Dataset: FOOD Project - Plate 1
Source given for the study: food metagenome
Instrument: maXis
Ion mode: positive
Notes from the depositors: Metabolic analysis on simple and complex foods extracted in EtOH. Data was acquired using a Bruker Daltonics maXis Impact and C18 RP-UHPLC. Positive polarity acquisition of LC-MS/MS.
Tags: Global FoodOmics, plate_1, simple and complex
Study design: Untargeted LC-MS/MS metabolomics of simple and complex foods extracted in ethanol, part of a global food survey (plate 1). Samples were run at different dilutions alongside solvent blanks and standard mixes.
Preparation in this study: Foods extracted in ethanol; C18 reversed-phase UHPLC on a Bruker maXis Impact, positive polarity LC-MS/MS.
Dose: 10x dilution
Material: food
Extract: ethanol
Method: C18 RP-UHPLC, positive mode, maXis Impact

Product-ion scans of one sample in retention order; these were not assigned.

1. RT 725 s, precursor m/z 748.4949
#m/z	relative abundance
95.0860	23
148.9970	999
150.0006	25
167.0068	98
265.2567	21
323.1999	32
324.1948	24
465.2319	57
466.2420	51
467.2431	56
469.2667	31
487.2789	30
488.2260	26
599.4279	21
599.5031	259
600.5045	79
619.4727	46
621.4857	597
622.4927	250
623.4717	29
623.4986	40
639.4944	21
744.4636	89
745.4683	346
746.4725	94
748.4960	356

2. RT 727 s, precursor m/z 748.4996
#m/z	relative abundance
95.0857	40
109.1026	37
148.9973	999
149.1322	24
167.0087	133
170.9789	23
301.2156	42
324.1950	25
465.2326	103
466.2407	58
467.2451	46
469.2653	53
488.2210	30
597.4817	22
599.5007	252
600.5087	99
619.4741	30
620.4672	22
621.4832	717
622.4863	236
623.4893	76
639.4940	31
744.4618	78
745.4672	359
746.4702	92
748.4964	350

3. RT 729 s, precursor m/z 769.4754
#m/z	relative abundance
69.0471	6
148.9970	12
158.9630	6
170.9791	48
195.0027	21
211.0087	7
216.9220	7
226.9512	36
323.1960	58
324.1987	15
325.2083	13
326.2145	9
327.2264	53
328.2314	14
362.9284	6
431.1973	7
435.2266	7
465.2386	51
466.2381	25
467.2570	28
469.2638	17
470.2805	6
487.2193	87
488.2219	23
489.2325	14
490.2483	6
491.2488	32
492.2510	6
573.4855	14
625.5165	9
766.4543	26
767.3651	6
767.4600	58
769.4764	999

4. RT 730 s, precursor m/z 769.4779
#m/z	relative abundance
90.9762	41
148.9983	21
158.9640	116
170.9792	46
195.0024	143
226.9508	776
227.9532	19
294.9376	57
323.1968	67
325.2114	35
327.2262	69
362.9256	178
430.9131	93
465.2366	63
467.2487	20
487.2175	88
489.2332	26
491.2549	33
573.4930	20
766.4509	24
767.4647	83
769.4772	999

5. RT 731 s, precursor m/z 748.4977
#m/z	relative abundance
95.0850	40
135.1146	23
148.9973	999
149.9986	29
158.9632	23
167.0087	60
170.9795	34
226.9485	52
261.2204	21
265.2570	20
270.9774	30
283.0215	20
301.2130	23
465.2339	73
466.2392	32
467.2465	28
469.2713	37
487.2794	35
488.2256	37
489.2256	27
599.5051	286
600.5045	77
601.5087	30
619.4686	32
621.3806	21
621.4857	600
622.4896	232
623.4880	44
639.5002	26
744.4634	76
745.4661	311
746.4667	101
748.4960	392
